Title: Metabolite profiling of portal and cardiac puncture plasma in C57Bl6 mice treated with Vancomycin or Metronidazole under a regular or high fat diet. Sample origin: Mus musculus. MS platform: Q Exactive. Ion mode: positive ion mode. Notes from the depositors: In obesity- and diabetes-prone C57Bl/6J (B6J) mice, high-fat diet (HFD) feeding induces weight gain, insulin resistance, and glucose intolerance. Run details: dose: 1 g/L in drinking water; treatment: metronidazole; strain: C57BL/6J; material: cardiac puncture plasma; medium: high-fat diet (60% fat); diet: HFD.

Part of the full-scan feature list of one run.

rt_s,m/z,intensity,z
367,141.958,6.4e5,-
367,124.086,4.6e5,1
367,300.287,3.9e5,1
367,477.167,3.1e5,1
368,228.096,1.2e6,-
368,173.106,8.8e5,-
368,628.323,3.0e5,1
368,274.089,3.2e5,1
368,521.254,2.1e5,-
368,516.298,1.1e6,-
368,173.106,1.0e6,1
368,102.127,7.3e5,-
368,206.080,4.1e5,1
368,136.075,3.0e5,1
368,175.125,2.6e5,-
369,390.654,1.9e5,2
369,101.070,5.1e5,1
370,144.981,2.4e6,-
370,173.077,3.3e5,-
370,124.075,3.2e5,1
370,517.302,2.8e5,1
370,276.197,2.7e5,1
370,292.225,2.3e5,1
370,104.061,2.8e5,-
371,264.078,9.8e5,-
371,86.059,7.3e5,-
371,319.136,1.8e5,-
371,365.102,1.2e6,1
371,274.181,1.1e6,1
371,189.122,5.0e5,-
371,280.073,2.5e5,-
371,659.475,2.4e5,2
371,604.349,2.3e5,-
371,183.111,1.8e5,-
371,253.116,4.8e5,-
371,132.047,2.3e5,-
371,255.078,9.1e5,-
371,78.045,2.7e5,-
372,232.062,1.3e6,-
372,343.121,1.1e6,-
372,474.202,6.4e5,-
372,354.135,6.2e5,-
372,105.064,5.5e5,-
372,543.236,2.5e6,-
372,77.037,8.2e5,-
372,247.079,7.9e5,-
373,91.053,3.9e5,-
373,78.045,1.4e6,-
373,417.128,2.6e6,-
374,248.073,1.2e6,-
374,230.043,1.3e6,-
374,120.056,6.7e5,-
374,160.007,1.3e6,-
374,246.071,9.7e5,-
374,102.045,5.0e5,-
374,118.064,2.6e6,-
374,107.048,8.0e5,-
374,160.067,6.2e5,-
375,78.045,1.9e6,-
375,144.080,8.3e5,-
375,208.042,1.3e6,-
375,230.083,2.5e6,-
375,454.075,2.4e6,-
375,640.051,1.7e6,-
375,160.009,1.6e6,-
375,91.053,9.1e5,-
376,332.060,1.5e6,-
376,215.092,1.7e6,-
376,706.098,1.3e6,-
377,705.104,1.1e6,-
377,773.069,8.2e5,-
377,376.048,2.5e6,-
377,503.058,8.9e5,-
377,626.075,2.6e6,-
377,127.021,2.5e6,-
377,523.045,1.1e6,-
377,628.071,7.6e5,-
378,108.011,2.7e6,-
378,211.062,1.6e6,-
378,143.048,8.4e5,-
378,252.033,2.7e5,-
378,127.018,8.8e5,-
378,194.036,7.5e5,-
378,220.966,6.7e5,-
378,163.132,6.8e5,-
378,273.016,5.7e5,-
378,378.044,4.3e5,-
378,525.041,3.2e5,-
378,398.030,1.4e6,-
378,527.293,9.9e5,-
378,333.124,5.9e5,-
378,149.999,4.7e5,-
378,466.326,2.9e5,-
379,221.090,1.3e6,1
379,83.060,4.8e5,-
379,319.109,4.2e5,-
379,110.019,2.6e5,-
379,261.993,2.5e5,-
379,429.967,2.5e5,-
379,130.060,2.4e5,-
379,123.091,2.2e5,-
379,204.069,2.1e5,-
379,169.043,2.1e5,-
379,80.020,1.9e5,-
379,122.096,3.7e5,-
379,219.075,3.2e5,-
379,300.199,2.5e5,-
379,467.294,2.0e5,-
379,133.060,1.8e6,-
379,189.030,2.0e5,-
379,136.086,2.0e5,-
379,169.985,9.0e5,-
379,286.272,4.7e5,1
379,239.147,4.7e5,-
379,278.123,3.0e5,-
379,341.081,2.4e5,-
379,149.006,2.3e5,-
379,256.174,2.1e5,-
379,111.091,1.8e5,-
379,504.295,1.8e5,-
380,158.026,1.1e6,-
380,195.122,1.1e6,-
380,199.041,1.9e5,-
380,146.979,7.2e5,-
380,141.958,6.5e5,-
380,151.096,6.3e5,-
380,159.968,2.6e5,-
380,116.106,2.0e5,-
380,587.282,1.9e5,-
380,182.984,1.5e6,1
380,101.070,6.0e5,-
380,198.184,5.4e5,-
380,257.094,3.3e5,-
380,75.099,3.2e5,-
380,240.179,3.0e5,-
380,457.310,2.5e5,-
380,451.087,2.4e5,-
380,141.065,4.3e5,-
380,114.091,2.1e5,-
380,139.122,1.9e5,-
381,173.164,7.4e5,1
381,126.054,1.8e5,-
381,87.055,1.9e5,-
381,476.303,1.3e6,-
381,220.107,3.2e5,-
381,90.976,1.9e5,-
382,327.065,1.8e6,1
382,423.268,8.8e5,1
382,132.101,4.9e5,-
382,438.295,4.7e5,-
382,213.133,2.0e5,-
382,196.153,2.0e5,-
382,142.158,1.9e5,-
382,143.081,1.8e5,-
382,205.047,4.3e5,-
382,508.337,1.7e5,-
382,477.307,3.1e5,-
383,548.272,3.1e5,1
383,265.080,3.0e5,-
383,792.546,2.8e5,1
383,349.119,2.3e5,-
383,175.086,1.1e6,1
383,221.091,9.6e5,1
383,191.081,3.9e5,-
383,255.078,2.8e5,-
383,207.112,2.3e5,-
383,100.075,2.2e5,-
384,565.279,4.8e5,-
384,296.093,2.1e5,-
384,77.038,1.7e5,-
384,281.111,2.8e6,1
384,604.141,2.7e6,1
384,226.052,2.7e6,1
384,560.324,1.5e6,1
384,104.061,6.9e5,1
384,138.091,6.2e5,-
384,391.281,2.9e5,1
384,216.112,2.4e5,-
384,103.053,2.3e5,-
384,167.015,2.2e5,-
385,425.078,1.7e6,1
385,121.064,9.9e5,1
385,504.304,7.0e5,1
385,524.272,4.7e5,1
385,316.209,1.8e5,-
385,626.122,5.4e5,1
385,796.578,4.0e5,1
385,121.087,2.3e5,-
385,128.081,1.9e5,-
385,246.015,1.0e6,-
385,103.053,2.4e5,-
385,308.192,2.1e5,-
386,193.096,8.0e5,1
386,318.179,1.9e5,-
386,244.225,3.4e5,-
386,205.096,6.0e5,-
386,768.547,5.1e5,1
386,512.464,3.8e5,1
386,135.101,2.5e5,-
386,272.231,2.3e5,-
386,202.065,2.1e5,-
386,126.021,1.6e6,-
386,217.103,3.2e5,-
387,264.050,5.6e5,-
387,140.999,3.2e5,-
387,500.272,9.5e5,1
387,315.135,7.5e5,1
387,205.047,2.3e5,-
387,277.174,1.9e5,-
388,220.135,3.7e5,-
388,441.279,3.3e5,1
388,385.376,4.8e5,1
388,786.459,2.4e5,1
388,312.186,2.3e5,-
388,510.449,1.9e5,-
388,468.342,1.9e5,1
389,443.294,1.3e6,1
389,476.272,8.0e5,1
389,762.459,3.9e5,-
389,77.293,2.9e5,-
389,120.080,1.2e6,-
389,353.142,8.7e5,-
389,617.349,5.0e5,1
389,639.331,6.0e5,1
389,90.275,2.0e5,-
390,410.291,4.5e5,1
390,661.313,2.0e5,1
390,452.273,1.9e5,-
390,156.137,4.6e5,1
390,373.123,3.1e5,1
390,354.145,2.1e5,-
390,484.433,1.8e5,-
390,449.281,1.8e6,1
390,171.148,1.4e6,1
390,264.194,2.9e5,-
390,122.096,2.8e5,-
390,86.096,2.3e5,-
391,367.268,1.8e5,-
391,128.106,4.7e5,-
391,171.185,2.2e5,-
391,291.089,2.2e5,-
391,409.288,1.6e6,-
391,272.206,8.4e5,1
391,100.111,6.7e5,1
391,214.154,6.0e5,2
391,90.976,4.8e5,-
391,106.823,3.0e5,-
392,101.070,8.3e5,-
392,156.101,5.0e5,-
392,396.179,2.2e5,-
392,240.179,1.7e5,-
392,102.127,1.2e6,-
392,394.182,6.3e5,-
392,365.114,2.3e5,1
392,146.153,3.9e5,-
392,173.077,3.9e5,-
392,136.047,6.9e5,-
393,124.086,4.8e5,-
393,143.153,2.0e5,-
393,128.070,1.7e5,-
393,357.345,2.2e5,1
393,102.127,1.2e6,1
393,399.305,7.4e5,1
394,158.153,2.3e5,-
394,164.081,1.9e5,-
394,217.103,1.9e5,-
394,248.101,1.8e5,-
394,200.073,5.5e5,1
394,201.068,3.3e5,-
395,249.105,1.7e6,-
395,115.062,9.6e5,1
395,160.132,5.0e5,1
395,489.222,2.6e5,-
395,245.184,2.0e5,-
395,790.566,2.0e6,1
395,790.603,1.4e6,1
395,289.044,7.3e5,1
395,86.071,4.8e5,-
395,520.330,1.0e6,1
395,456.402,2.8e5,1
395,609.303,1.9e5,1
395,354.182,8.5e5,1
395,454.386,3.1e5,-
395,376.163,1.9e5,1
395,780.617,1.8e5,1
396,350.179,2.7e5,-
396,286.128,2.2e5,-
396,340.282,2.1e5,2
396,604.350,1.0e6,1
396,766.603,5.9e5,1
396,280.073,3.9e5,1
396,259.103,3.2e5,-
396,372.161,2.0e5,1
397,415.300,4.7e5,-
397,101.070,3.1e5,-
397,86.950,8.9e5,-
397,86.948,6.7e5,-
397,87.060,2.8e5,-
397,89.617,2.2e5,-
398,427.386,2.8e5,1
398,796.576,2.7e6,1
398,792.582,1.8e6,1
399,448.339,2.9e5,-
399,272.256,2.1e5,-
399,87.061,2.3e6,1
399,146.092,6.1e5,-
399,146.059,3.2e5,-
399,249.059,1.9e5,-
399,796.612,1.4e6,1
399,159.091,7.6e5,1
399,792.545,2.4e5,1
399,87.061,2.7e6,1
399,87.060,1.9e6,1
399,195.638,4.1e5,-
399,87.172,3.7e5,-
399,227.078,3.0e5,-
400,781.550,1.8e6,-
400,428.371,1.5e6,1
400,132.080,2.1e5,-
400,206.093,2.2e5,-
400,778.530,2.2e5,1
400,157.075,2.0e5,-
400,87.174,1.1e6,-
400,196.142,1.9e5,-
400,798.589,5.4e5,1
401,742.570,7.5e5,1
402,87.174,1.9e6,-
402,87.172,1.2e6,-
402,787.672,7.5e5,1
402,87.619,5.3e5,-
402,301.119,3.1e5,-
402,196.897,2.4e5,-
402,84.282,7.2e5,-
402,196.646,6.3e5,-
402,84.393,5.0e5,-
402,87.733,2.6e5,-
403,209.091,2.3e5,-
403,84.505,1.8e5,-
403,87.622,5.7e5,-
403,771.601,2.9e5,-
403,117.065,3.2e5,-
403,770.561,7.9e5,1
403,716.588,2.0e5,-
404,424.339,7.7e5,1
404,773.616,3.1e5,-
404,160.011,2.0e5,-
404,84.059,2.0e5,-
404,84.730,2.0e5,-
405,84.507,2.0e6,-
405,759.657,3.8e5,1
405,84.619,9.5e5,-
405,189.639,8.1e5,-
405,84.617,4.6e5,-
405,189.889,3.1e5,-
405,759.507,5.1e5,-
405,270.216,3.7e5,-
406,184.072,1.2e6,-
406,760.647,5.2e5,1
406,781.045,2.3e5,-
406,84.507,2.0e6,-
406,759.623,6.6e5,1
406,769.552,2.7e5,-
406,425.284,1.8e5,-
406,744.547,1.9e6,1
406,746.562,1.3e6,1
406,754.530,2.8e5,-
406,744.584,2.7e6,1
406,774.629,2.8e5,-
407,81.616,6.5e5,-
407,81.393,2.6e5,-
407,776.606,2.0e5,-
407,730.532,2.2e6,1
407,399.327,2.7e5,-
407,770.054,2.6e5,1
407,380.253,2.0e5,-
407,84.395,2.0e6,-
407,748.577,6.4e5,1
407,774.556,2.9e5,-
407,175.049,1.9e5,-
408,102.127,1.4e6,-
408,84.507,1.2e6,-
408,232.081,7.7e5,1
408,718.568,7.4e5,1
408,716.552,2.4e5,1
408,81.727,2.4e5,-
408,84.731,2.2e5,-
408,187.021,2.0e5,-
408,90.976,1.8e5,-
408,206.091,1.4e6,1
408,81.617,1.0e6,-
408,234.097,9.0e5,1
408,398.323,6.8e5,-
408,81.615,6.5e5,-
408,564.355,6.4e5,1
408,348.101,5.1e5,-
408,649.378,4.4e5,-
408,81.728,3.9e5,-
408,793.610,2.7e5,1
408,768.580,2.2e5,-
408,158.091,2.4e6,1
